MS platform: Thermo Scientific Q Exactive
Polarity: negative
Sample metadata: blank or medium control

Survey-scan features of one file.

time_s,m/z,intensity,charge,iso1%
165,408.988,4.1e5,-,-
165,269.212,1.8e5,-,-
165,405.992,1.5e5,-,-
165,695.334,1.4e5,-,-
165,116.929,1.2e5,-,-
165,299.986,8.1e5,-,-
165,327.486,5.6e5,-,-
165,241.218,3.6e5,-,-
165,384.483,3.6e5,-,-
165,436.488,3.5e5,-,-
165,437.486,3.4e5,-,-
165,434.491,2.2e5,-,-
165,624.994,2.1e5,-,-
165,458.996,2.0e5,-,-
165,213.186,2.0e5,-,-
165,277.478,1.8e5,-,-
165,427.654,1.8e5,-,-
165,389.048,1.6e5,-,-
165,175.061,1.5e5,-,-
165,247.082,1.5e5,-,-
165,541.495,1.4e5,-,-
165,362.263,1.1e5,-,-
166,462.990,1.1e6,1,43
166,460.993,8.0e5,-,-
166,407.989,6.7e5,-,-
166,357.982,5.8e5,-,-
166,358.980,5.4e5,-,-
166,515.993,5.1e5,1,46
166,490.490,4.8e5,-,-
166,411.983,4.4e5,-,-
166,461.991,4.3e5,-,-
166,353.988,3.9e5,-,-
166,435.489,3.5e5,-,-
166,491.488,3.3e5,-,-
166,598.493,2.3e5,-,-
166,594.499,1.8e5,-,-
166,487.494,1.7e5,-,-
166,625.993,1.5e5,-,-
166,195.030,1.4e5,-,-
166,123.902,1.3e5,-,-
166,330.482,1.0e6,-,-
166,409.986,8.4e5,-,-
166,199.970,6.9e5,-,-
166,91.967,4.8e5,-,-
166,466.983,3.6e5,-,-
166,410.985,3.5e5,-,-
166,438.485,2.6e5,-,-
166,597.494,2.4e5,-,-
166,492.487,2.2e5,-,-
166,621.999,2.1e5,-,-
166,413.980,1.6e5,-,-
166,232.091,1.5e5,-,-
166,570.993,1.4e5,-,-
166,383.485,5.0e5,-,-
166,297.244,1.9e5,-,-
166,224.068,1.4e5,-,-
166,174.049,1.3e5,-,-
166,260.122,1.3e5,-,-
166,211.061,1.3e5,-,-
166,518.988,1.2e5,-,-
167,497.659,1.8e5,-,-
167,99.009,1.8e5,-,-
167,144.075,1.6e5,-,-
167,840.004,1.6e5,-,-
167,178.950,1.3e5,-,-
167,202.929,1.2e5,-,-
167,96.922,7.4e5,-,-
167,623.997,2.6e5,-,-
167,158.054,1.2e5,-,-
167,117.056,3.6e5,-,-
167,319.241,2.0e5,-,-
167,94.981,1.9e5,-,-
167,233.103,1.9e5,-,-
167,543.493,1.9e5,-,-
167,694.001,1.4e5,-,-
167,304.978,1.2e5,-,-
167,355.177,1.2e5,-,-
167,163.077,1.1e5,-,-
168,200.932,2.6e5,-,-
168,195.043,2.0e5,-,-
168,272.122,1.1e5,-,-
168,227.056,1.1e5,-,-
168,144.870,3.4e5,-,-
168,279.233,2.2e5,-,-
168,130.059,1.3e5,-,-
168,92.975,1.3e5,-,-
168,148.864,1.2e5,-,-
168,406.990,1.1e5,-,-
168,118.970,2.9e5,-,-
168,281.249,2.3e5,-,-
168,130.889,1.4e5,-,-
168,228.096,1.1e5,-,-
169,488.493,3.0e5,-,-
169,162.843,1.7e5,-,-
169,295.059,1.0e5,-,-
169,253.085,1.8e5,-,-
169,159.030,2.2e5,-,-
169,171.030,1.3e5,-,-
170,116.973,7.8e5,-,-
170,103.040,3.3e5,-,-
170,146.867,3.1e5,-,-
170,121.031,2.5e5,-,-
170,217.003,2.4e5,-,-
170,220.971,1.5e5,-,-
170,120.038,2.2e5,-,-
170,311.127,1.4e5,-,-
171,83.050,2.4e5,-,-
171,131.035,1.8e5,-,-
171,208.935,4.5e5,-,-
171,201.041,1.8e5,-,-
171,332.916,1.7e5,-,-
171,137.024,1.6e5,-,-
171,569.994,1.5e5,-,-
171,164.840,1.5e5,-,-
171,105.038,3.6e5,-,-
171,277.129,1.8e5,-,-
171,192.959,1.2e5,-,-
172,134.047,2.8e5,-,-
172,77.015,1.8e5,-,-
172,128.892,1.5e5,-,-
172,258.921,1.7e5,-,-
172,88.004,1.7e5,-,-
172,116.072,6.7e5,-,-
172,179.038,3.0e5,-,-
172,312.909,1.6e5,-,-
173,427.653,1.2e5,-,-
173,219.088,3.6e5,-,-
173,90.019,1.5e5,-,-
173,92.035,3.0e5,-,-
174,158.082,1.7e5,-,-
174,175.001,1.3e5,-,-
174,92.899,1.1e5,-,-
174,108.029,2.0e5,-,-
174,123.048,2.9e5,-,-
174,622.998,2.1e5,-,-
175,252.942,2.6e5,-,-
175,210.932,2.0e5,-,-
175,329.923,1.2e5,-,-
175,695.998,1.1e5,-,-
175,345.192,1.1e5,-,-
175,176.953,1.0e5,-,-
176,122.025,1.0e5,-,-
177,197.958,1.2e5,-,-
177,198.954,4.5e5,-,-
177,303.233,2.1e5,-,-
177,276.932,1.8e5,-,-
177,439.483,1.1e5,-,-
178,167.066,2.1e5,-,-
178,254.939,1.1e5,-,-
178,552.658,1.1e5,-,-
178,428.319,1.0e5,-,-
179,227.087,1.2e5,-,-
179,119.017,2.3e5,-,-
179,330.919,3.9e5,1,29
179,840.003,1.4e5,-,-
180,198.935,1.8e5,-,-
180,159.086,2.2e5,-,-
181,694.667,1.2e5,-,-
184,111.020,1.4e5,-,-
186,169.017,1.4e5,-,-
190,127.017,1.2e5,-,-
193,263.097,1.4e5,-,-
195,119.947,1.4e5,-,-
200,106.041,1.7e5,-,-
203,142.020,1.4e5,-,-
203,265.075,1.1e5,-,-
203,128.999,1.2e5,-,-
212,127.017,1.0e5,-,-
215,219.176,2.2e5,1,17
215,129.006,1.1e5,-,-
218,396.349,2.0e5,1,28
218,146.025,2.2e5,-,-
218,86.000,1.1e6,-,-
218,186.104,1.8e5,-,-
218,94.005,1.2e5,-,-
219,106.041,2.6e5,-,-
219,83.025,2.1e5,-,-
219,144.046,3.7e5,-,-
220,106.041,2.1e5,-,-
220,97.965,1.1e5,-,-
221,126.905,3.3e5,-,-
221,312.173,1.9e5,-,-
222,135.971,1.2e5,-,-
222,233.155,1.2e5,-,-
222,205.160,1.2e5,-,-
223,119.976,1.4e5,-,-
223,117.983,1.8e5,-,-
223,99.973,1.1e5,-,-
223,115.007,1.0e5,-,-
223,119.980,1.2e5,-,-
224,339.200,5.8e5,-,-
224,115.921,1.2e5,-,-
224,367.244,6.6e5,1,22
224,366.250,4.1e5,-,-
227,209.059,1.1e5,-,-
227,311.169,9.6e5,-,-
227,325.185,8.3e5,-,-
227,395.275,4.2e5,-,-
227,394.281,3.0e5,-,-
228,337.312,1.7e5,-,-
